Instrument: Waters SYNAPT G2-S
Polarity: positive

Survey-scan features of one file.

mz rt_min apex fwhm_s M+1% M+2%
176.9343 5.13 2.1e2 36 - -
363.8659 5.13 2.1e2 28 - -
307.8608 5.21 7.5e2 112 - -
217.8599 5.21 5.4e2 172 - -
101.9580 5.21 3.1e2 129 - -
329.8486 5.21 2.6e2 41 - -
297.8752 5.21 2.5e2 44 - -
292.8592 5.21 2.3e2 72 - -
131.9735 5.21 1.9e2 36 - -
235.1296 5.21 1.5e2 28 - -
131.9507 5.27 1.1e3 81 - -
193.9170 5.27 8.1e2 221 - -
161.0962 5.27 7.8e2 20 - -
255.8806 5.27 3.6e2 76 - -
104.9545 5.27 2.9e2 140 - -
109.9601 5.27 2.5e2 33 - -
369.8338 5.27 2.3e2 69 - -
295.8673 5.27 2.3e2 51 - -
124.9767 5.27 2.2e2 76 - -
114.0915 5.27 2.0e2 48 - -
169.9137 5.27 1.9e2 25 - -
122.9693 5.27 1.6e2 33 - -
203.0643 5.32 1.6e3 25 - -
266.9153 5.32 7.1e2 188 - -
331.8861 5.32 4.9e2 64 - -
193.9504 5.32 4.5e2 28 - -
194.9286 5.32 3.0e2 36 - -
189.8658 5.32 1.9e2 79 - -
197.9151 5.40 1.0e3 56 - -
209.9408 5.40 1.0e3 48 - -
213.9229 5.40 9.2e2 197 - -
270.9070 5.40 8.0e2 56 - -
193.1312 5.40 5.5e2 61 - -
219.9296 5.40 4.8e2 88 - -
357.8417 5.40 4.6e2 69 - -
216.9339 5.40 4.2e2 84 - -
275.8900 5.40 3.9e2 31 - -
308.8649 5.40 3.7e2 56 - -
145.9309 5.40 2.9e2 61 - -
169.9348 5.40 2.7e2 28 - -
132.9541 5.40 2.5e2 51 - -
375.8500 5.40 2.4e2 120 - -
192.9209 5.40 2.3e2 20 - -
242.8914 5.46 6.2e2 73 - -
367.8312 5.46 4.1e2 81 - -
234.9436 5.46 3.3e2 117 - -
225.1079 5.46 2.5e2 43 - -
339.8337 5.46 2.4e2 36 - -
166.9334 5.46 2.4e2 104 - -
135.9924 5.54 8.2e2 257 - -
287.9166 5.54 5.3e2 96 - -
210.9416 5.54 4.5e2 68 - -
217.8862 5.54 2.7e2 64 - -
116.9692 5.54 2.4e2 40 - -
172.8637 5.54 2.2e2 28 - -
396.7905 5.54 2.0e2 40 - -
263.9038 5.60 4.8e2 64 - -
133.9750 5.60 2.6e2 81 - -
183.9321 5.60 2.6e2 44 - -
121.9582 5.60 2.1e2 31 - -
188.9380 5.68 7.6e2 298 - -
192.9298 5.68 7.0e2 28 - -
209.9445 5.68 6.1e2 32 - -
234.8637 5.68 5.0e2 48 - -
144.9828 5.68 4.1e2 16 - -
251.9057 5.68 4.1e2 32 - -
152.9225 5.68 3.7e2 109 - -
118.0664 5.68 3.6e2 28 - -
145.9541 5.68 2.1e2 36 - -
138.9901 5.73 9.1e2 177 - -
219.9324 5.73 5.8e2 33 - -
101.9645 5.73 5.2e2 56 - -
149.0597 5.73 4.0e2 23 - -
140.9907 5.73 3.8e2 28 - -
297.1670 5.73 3.2e2 43 - -
179.0645 5.79 7.2e2 45 - -
567.2988 5.79 5.0e2 40 - -
143.9593 5.79 4.8e2 36 - -
385.8381 5.79 2.9e2 99 - -
331.2097 5.87 1.6e3 20 - -
196.9125 5.87 1.2e3 208 - -
648.0069 5.87 9.4e2 20 - -
157.0844 5.87 6.3e2 45 - -
777.1988 5.87 6.2e2 20 - -
136.9321 5.87 3.2e2 84 - -
110.9620 5.87 2.1e2 36 - -
140.9950 5.93 5.2e2 80 - -
761.5926 6.01 1.6e3 17 - -
715.1971 6.01 1.5e3 21 - -
220.1117 6.01 5.8e2 23 - -
143.9808 6.01 5.3e2 25 - -
251.1258 6.01 4.7e2 36 - -
133.0642 6.01 4.6e2 33 - -
239.0894 6.15 7.3e2 40 - -
273.1664 6.27 1.1e3 46 - -
811.6158 6.41 1.5e3 21 - -
319.1933 6.49 1.2e3 59 - -
367.1950 6.49 1.2e3 54 - -
399.7686 6.49 1.2e3 38 - -
377.7372 6.49 1.1e3 38 - -
185.1145 6.49 1.1e3 71 - -
125.9868 6.49 8.7e2 127 - -
233.0786 6.55 1.6e3 38 - -
798.5354 6.55 1.6e3 45 - -
321.2093 6.55 1.0e3 62 - -
763.5911 6.63 1.4e3 102 - -
772.5791 6.63 1.2e3 25 - -
789.6081 6.63 1.1e3 30 - -
785.5897 6.70 1.1e3 34 - -
653.5421 6.70 1.1e3 33 - -
649.5167 6.70 1.0e3 59 - -
815.5363 6.76 1.5e3 126 - -
755.5399 6.76 6.8e2 26 - -
795.5643 6.84 1.1e3 42 - -
403.7520 6.84 1.1e3 54 - -
763.5048 6.90 1.5e3 84 - -
441.2986 6.90 1.4e3 97 - -
343.1908 7.13 1.6e3 29 - -
321.1674 7.13 1.5e3 29 - -
361.1630 7.13 1.1e3 38 - -
295.2422 7.13 9.7e2 38 - -
175.1120 7.19 7.9e2 21 - -
177.1277 7.25 1.3e3 76 - -
410.2326 7.25 1.2e3 45 - -
189.1275 7.25 1.1e3 68 - -
161.0961 7.33 1.5e3 50 - -
628.2477 7.33 1.1e3 17 - -
504.2730 7.39 1.5e3 50 - -
393.2239 7.39 1.4e3 50 - -
518.1844 7.39 9.4e2 17 - -
235.1307 7.39 9.1e2 76 - -
258.5967 7.48 1.3e3 21 - -
354.1725 7.48 1.3e3 26 - -
268.6021 7.48 1.3e3 21 - -
428.3214 7.48 7.4e2 42 - -
388.2516 7.54 1.6e3 50 - -
189.1639 7.54 1.5e3 68 - -
219.1383 7.54 1.5e3 47 - -
191.1432 7.54 1.5e3 50 - -
249.1850 7.54 1.3e3 21 - -
401.2311 7.54 1.3e3 25 - -
251.1802 7.54 1.2e3 35 - -
789.5235 7.54 1.2e3 47 - -
249.1475 7.54 1.2e3 59 - -
331.1883 7.54 1.2e3 97 - -
109.1014 7.62 1.6e3 145 - -
149.1327 7.62 1.4e3 55 - -
191.1065 7.62 1.3e3 55 - -
235.1689 7.62 1.2e3 110 - -
423.2874 7.62 9.4e2 38 - -
275.2010 7.68 1.6e3 12 - -
247.1330 7.68 1.5e3 54 - -
542.2512 7.68 1.1e3 25 - -
427.2839 7.74 1.6e3 17 - -
537.2796 7.74 7.8e2 29 - -
580.2706 7.74 7.6e2 38 - -
143.9592 7.74 7.3e2 55 - -
395.2934 7.82 1.6e3 47 - -
795.5657 7.82 1.4e3 75 - -
102.9547 7.82 1.0e3 127 - -
494.2919 7.82 8.0e2 17 - -
393.2776 7.88 1.5e3 33 - -
667.2826 7.88 1.4e3 43 - -
584.3295 7.88 1.2e3 29 - -
349.1988 7.88 8.0e2 26 - -
750.5401 7.88 6.4e2 38 - -
341.2061 7.97 1.3e3 29 - -
215.8897 7.97 1.2e3 63 - -
347.1839 7.97 1.2e3 83 - -
191.1794 7.97 1.1e3 29 - -
563.2956 7.97 9.9e2 63 - -
330.1271 7.97 8.1e2 34 - -
112.9671 7.97 6.7e2 47 - -
593.2665 8.11 1.2e3 52 - -
403.7521 8.11 6.8e2 29 - -
788.6718 8.17 1.5e3 75 - -
399.1780 8.17 1.4e3 42 - -
343.1914 8.17 1.1e3 63 - -
677.2227 8.17 8.6e2 47 - -
666.2665 8.17 8.6e2 54 - -
660.2569 8.17 8.2e2 38 - -
179.0642 8.17 7.7e2 42 - -
771.5717 8.17 6.0e2 34 - -
539.2759 8.23 8.1e2 26 - -
818.5705 8.23 7.8e2 43 - -
185.1153 8.23 6.9e2 52 - -
501.3143 8.31 1.6e3 22 - -
373.1989 8.31 1.5e3 24 - -
155.0107 8.31 8.0e2 35 - -
361.1990 8.37 1.6e3 26 - -
744.5370 8.37 1.4e3 25 - -
100.5103 8.37 1.4e3 82 - -
547.2859 8.37 1.0e3 38 - -
140.9924 8.37 9.1e2 38 - -
199.1809 8.37 7.5e2 47 - -
482.2913 8.46 1.6e3 37 - -
466.2813 8.46 1.4e3 46 - -
585.2792 8.46 1.0e3 54 - -
340.2919 8.46 6.3e2 47 - -
568.2675 8.52 1.6e3 55 - -
